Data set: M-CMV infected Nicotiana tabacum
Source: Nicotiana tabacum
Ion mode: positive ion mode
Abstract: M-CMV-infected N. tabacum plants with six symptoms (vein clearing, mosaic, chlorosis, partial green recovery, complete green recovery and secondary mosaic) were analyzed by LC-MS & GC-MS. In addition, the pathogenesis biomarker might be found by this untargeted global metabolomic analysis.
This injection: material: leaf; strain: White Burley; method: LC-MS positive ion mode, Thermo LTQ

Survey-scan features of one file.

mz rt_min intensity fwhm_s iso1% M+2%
231.0 0.74 1.0e5 2 15 -
150.1 0.74 5.8e4 2 - -
116.0 0.75 7.4e5 2 9 -
434.1 0.75 3.7e5 2 13 4
86.0 0.75 3.2e5 2 9 -
417.0 0.75 5.7e4 2 19 -
193.0 0.76 3.8e5 4 7 6
370.1 0.76 6.8e4 2 26 -
272.1 0.76 3.0e5 2 11 -
226.1 0.77 3.2e5 3 12 -
98.0 0.77 9.7e4 2 - -
286.1 0.78 7.5e5 3 14 3
118.0 0.78 1.3e5 2 - -
131.1 0.79 2.0e5 2 - -
225.0 0.80 6.8e4 2 - -
210.0 0.81 1.9e6 2 9 2
274.2 0.81 7.3e4 2 18 -
184.1 0.81 5.3e4 2 - -
242.1 0.81 1.8e5 2 - -
175.1 0.82 2.5e5 2 11 -
174.2 0.82 1.2e5 2 - -
360.1 0.82 1.4e6 2 14 3
255.1 0.82 7.5e5 2 13 3
702.0 0.82 9.9e4 1 22 7
335.2 0.83 2.1e5 2 11 3
144.1 0.84 2.4e5 2 18 -
179.2 0.84 1.1e5 2 - -
150.1 0.84 1.1e5 2 - -
84.0 0.85 2.8e5 2 10 -
102.0 0.86 3.4e5 2 9 -
247.3 0.86 5.9e4 2 - -
272.2 0.86 1.1e5 2 26 -
172.1 0.87 2.8e5 2 13 -
161.1 0.88 1.1e5 1 18 -
330.2 0.88 8.6e4 2 12 -
256.1 0.88 8.0e4 2 - -
267.2 0.88 5.4e4 2 19 -
152.0 0.88 2.1e6 2 6 2
135.0 0.88 5.8e5 3 - -
322.0 0.88 2.1e5 4 17 5
